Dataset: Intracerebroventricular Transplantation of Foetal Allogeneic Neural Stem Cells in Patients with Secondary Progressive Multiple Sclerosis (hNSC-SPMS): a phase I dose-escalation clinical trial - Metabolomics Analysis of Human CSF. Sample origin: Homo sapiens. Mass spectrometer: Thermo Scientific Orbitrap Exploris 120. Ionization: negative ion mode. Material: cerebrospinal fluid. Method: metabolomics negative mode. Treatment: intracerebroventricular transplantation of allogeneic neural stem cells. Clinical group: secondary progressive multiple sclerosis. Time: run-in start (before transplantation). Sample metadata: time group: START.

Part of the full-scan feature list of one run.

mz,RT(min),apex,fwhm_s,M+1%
121.0295,2.40,1.6e5,2,-
612.3847,2.40,1.2e5,2,-
407.2569,2.41,9.9e5,1,-
860.0911,2.41,2.5e5,5,-
617.4821,2.41,1.7e5,12,-
549.2897,2.41,1.6e5,5,-
822.1162,2.41,1.7e5,5,-
523.1163,2.41,1.3e6,1,-
503.0651,2.41,1.3e6,1,-
445.0847,2.41,8.4e5,1,-
151.0072,2.41,7.6e5,2,-
533.3520,2.41,5.6e5,11,-
821.1161,2.41,1.9e5,6,-
732.0669,2.42,5.7e5,6,-
733.1745,2.42,5.2e5,2,-
611.3834,2.42,3.5e5,5,-
411.2697,2.42,3.3e5,2,-
779.5167,2.42,2.7e5,3,-
321.0626,2.42,2.7e5,2,-
585.0987,2.42,1.1e6,1,-
539.0935,2.42,1.0e6,1,43
531.0467,2.42,6.7e5,2,-
662.0561,2.42,6.4e5,2,51
453.0373,2.42,4.2e5,2,-
410.2759,2.42,1.8e5,2,-
466.0900,2.43,4.4e5,2,-
408.2687,2.43,2.9e5,4,-
405.3043,2.43,1.9e5,3,-
147.9589,2.43,1.8e5,4,-
673.0793,2.43,1.5e5,2,-
573.0909,2.43,8.5e5,4,41
317.0723,2.43,8.1e5,2,-
389.0941,2.43,6.7e5,3,-
655.0680,2.43,4.7e5,2,33
726.1781,2.43,3.8e5,2,58
93.0013,2.43,3.4e5,4,-
136.8630,2.43,3.2e5,1,-
125.9003,2.43,3.0e5,8,-
99.9258,2.43,2.3e5,3,-
507.0485,2.43,1.5e5,7,-
92.0216,2.44,1.0e6,2,-
74.9908,2.44,8.5e5,2,-
250.1447,2.44,7.8e5,1,-
745.1181,2.44,6.5e5,2,66
505.0515,2.44,6.1e5,2,-
781.0947,2.44,5.2e5,2,41
734.0651,2.44,2.2e5,6,-
749.0762,2.44,1.9e5,2,-
422.3124,2.44,1.5e5,3,-
151.0137,2.44,1.2e5,2,-
243.0534,2.44,2.7e5,3,-
293.1793,2.44,1.7e5,3,-
640.0310,2.44,1.6e5,2,-
300.0256,2.45,5.3e5,1,-
301.0233,2.45,4.4e5,1,-
316.0569,2.45,3.4e5,2,-
317.0548,2.45,2.3e5,3,-
731.0666,2.45,8.9e5,6,-
657.0296,2.45,6.5e5,1,-
600.1119,2.45,6.3e5,2,-
421.3091,2.45,5.3e5,3,-
733.0645,2.45,5.1e5,5,-
241.0390,2.45,4.8e5,3,-
575.0875,2.45,3.9e5,3,-
423.3059,2.45,1.8e5,2,-
953.1226,2.45,1.7e5,2,-
483.0408,2.46,3.3e5,1,-
597.0811,2.46,3.3e5,3,-
135.8948,2.46,8.1e4,5,-
433.0664,2.46,9.6e5,1,-
523.0621,2.46,9.1e5,2,-
228.9661,2.46,5.4e5,1,-
503.0653,2.46,4.3e5,1,-
525.0591,2.46,3.3e5,2,-
302.0050,2.46,2.7e5,1,-
303.0026,2.46,2.7e5,2,-
435.0631,2.46,2.2e5,1,-
426.1876,2.46,1.1e5,6,-
583.0290,2.46,1.1e5,2,-
581.0316,2.46,1.1e5,1,-
95.9523,2.46,8.3e4,6,-
859.0907,2.46,3.2e5,5,-
433.0120,2.46,2.9e5,2,42
858.0935,2.46,2.6e5,4,-
857.0925,2.46,2.5e5,6,-
417.2856,2.46,2.3e5,5,-
577.0863,2.46,1.6e5,1,-
576.0885,2.46,1.6e5,1,-
613.0760,2.46,1.6e5,1,-
861.0902,2.46,1.3e5,2,-
590.3382,2.46,8.3e4,2,-
607.4433,2.47,6.3e5,1,-
281.1735,2.47,3.6e5,1,-
673.5629,2.47,3.2e5,1,-
506.0513,2.47,2.4e5,2,-
888.6246,2.47,1.9e5,1,-
635.0548,2.47,1.3e5,1,-
780.5191,2.47,9.7e4,4,-
151.0065,2.47,2.9e5,1,-
92.0217,2.47,1.9e5,1,-
